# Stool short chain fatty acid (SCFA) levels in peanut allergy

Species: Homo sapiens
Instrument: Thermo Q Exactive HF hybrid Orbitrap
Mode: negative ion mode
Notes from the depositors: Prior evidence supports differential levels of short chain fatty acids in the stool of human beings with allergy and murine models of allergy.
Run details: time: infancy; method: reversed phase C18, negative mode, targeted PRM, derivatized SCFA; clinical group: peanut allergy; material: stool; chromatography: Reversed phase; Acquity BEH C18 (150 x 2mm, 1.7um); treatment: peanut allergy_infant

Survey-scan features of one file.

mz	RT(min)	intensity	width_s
254.9057	6.82	6.6e3	22
165.8936	6.82	5.7e3	17
395.1323	6.82	1.0e4	2
487.1700	6.82	9.8e3	2
315.0910	6.83	1.1e4	17
378.1423	6.83	8.0e3	2
437.8488	6.83	7.4e3	42
242.8747	6.83	6.5e3	2
236.9362	6.83	5.7e3	12
235.9903	6.83	9.7e3	11
417.9254	6.83	8.4e3	4
315.0586	6.84	6.8e3	2
171.8313	6.84	6.2e3	5
357.1207	6.84	5.8e3	2
259.9094	6.84	5.6e3	2
207.0507	6.85	5.9e3	6
389.8919	6.85	5.6e3	12
171.0192	6.85	5.8e3	2
165.0297	6.85	1.2e4	3
445.1907	6.85	6.2e3	2
236.1038	6.86	5.4e3	2
235.8617	6.86	9.4e3	4
180.9295	6.86	8.6e3	3
160.9144	6.87	9.2e3	2
330.1464	6.87	5.4e3	2
278.0782	6.87	1.3e4	3
166.0137	6.87	8.1e3	64
314.8740	6.87	6.3e3	2
242.8751	6.87	5.9e3	2
179.9020	6.88	8.5e3	13
218.9340	6.89	7.8e3	63
185.9155	6.89	6.7e3	42
176.8835	6.89	6.7e3	4
193.0501	6.89	6.3e3	14
313.9903	6.89	3.2e4	7
176.9513	6.89	1.6e4	137
255.9219	6.89	1.5e4	66
322.8870	6.89	1.5e4	27
362.8755	6.89	1.3e4	7
168.9482	6.89	1.1e4	1
400.9096	6.89	1.0e4	4
309.0416	6.89	1.0e4	2
242.0574	6.89	1.0e4	2
376.9041	6.89	9.8e3	64
163.0392	6.89	7.2e3	35
310.9983	6.89	2.2e4	6
252.9033	6.90	2.5e4	4
180.9291	6.90	1.0e4	7
345.1829	6.91	1.7e4	3
204.9660	6.91	1.4e4	3
325.8623	6.91	1.4e4	3
333.8984	6.91	1.3e4	11
251.0068	6.91	1.1e4	2
317.0248	6.92	3.1e4	4
153.0518	6.92	3.1e4	4
415.9856	6.92	3.0e4	4
227.0381	6.92	2.2e4	5
301.1203	6.92	2.2e4	4
182.9767	6.92	2.0e4	25
289.1202	6.92	2.0e4	4
370.8868	6.92	1.7e4	26
218.9699	6.92	1.6e4	7
293.0304	6.92	1.6e4	5
424.0192	6.92	1.6e4	4
339.9660	6.92	2.3e4	5
305.0007	6.92	2.3e4	3
322.0219	6.92	2.1e4	5
396.8914	6.92	2.1e4	4
169.0912	6.92	1.8e4	4
277.0968	6.92	1.7e4	6
389.0247	6.92	1.7e4	5
349.0793	6.92	1.7e4	3
317.9514	6.92	1.7e4	5
251.1487	6.92	1.6e4	3
401.9257	6.92	1.3e4	71
482.1279	6.93	3.0e4	4
364.0766	6.93	3.0e4	2
332.0657	6.93	2.6e4	2
176.8166	6.93	2.5e4	14
494.0019	6.93	2.3e4	5
388.0115	6.93	2.2e4	3
349.9951	6.93	2.2e4	4
329.1516	6.93	2.1e4	2
154.8975	6.93	2.0e4	3
174.9964	6.93	1.7e4	9
327.0849	6.93	2.7e4	3
295.0800	6.93	2.5e4	31
313.0291	6.93	2.2e4	4
234.7611	6.93	1.7e4	4
250.9647	6.93	1.5e4	4
480.1274	6.93	1.4e4	3
154.9952	6.93	1.4e4	6
197.1087	6.94	3.1e4	4
331.0401	6.94	2.4e4	4
252.0748	6.94	1.9e4	5
447.1549	6.94	1.8e4	4
231.0873	6.94	1.8e4	4
312.9959	6.94	1.6e4	6
325.9012	6.94	1.4e4	8
257.9189	6.94	1.9e4	14
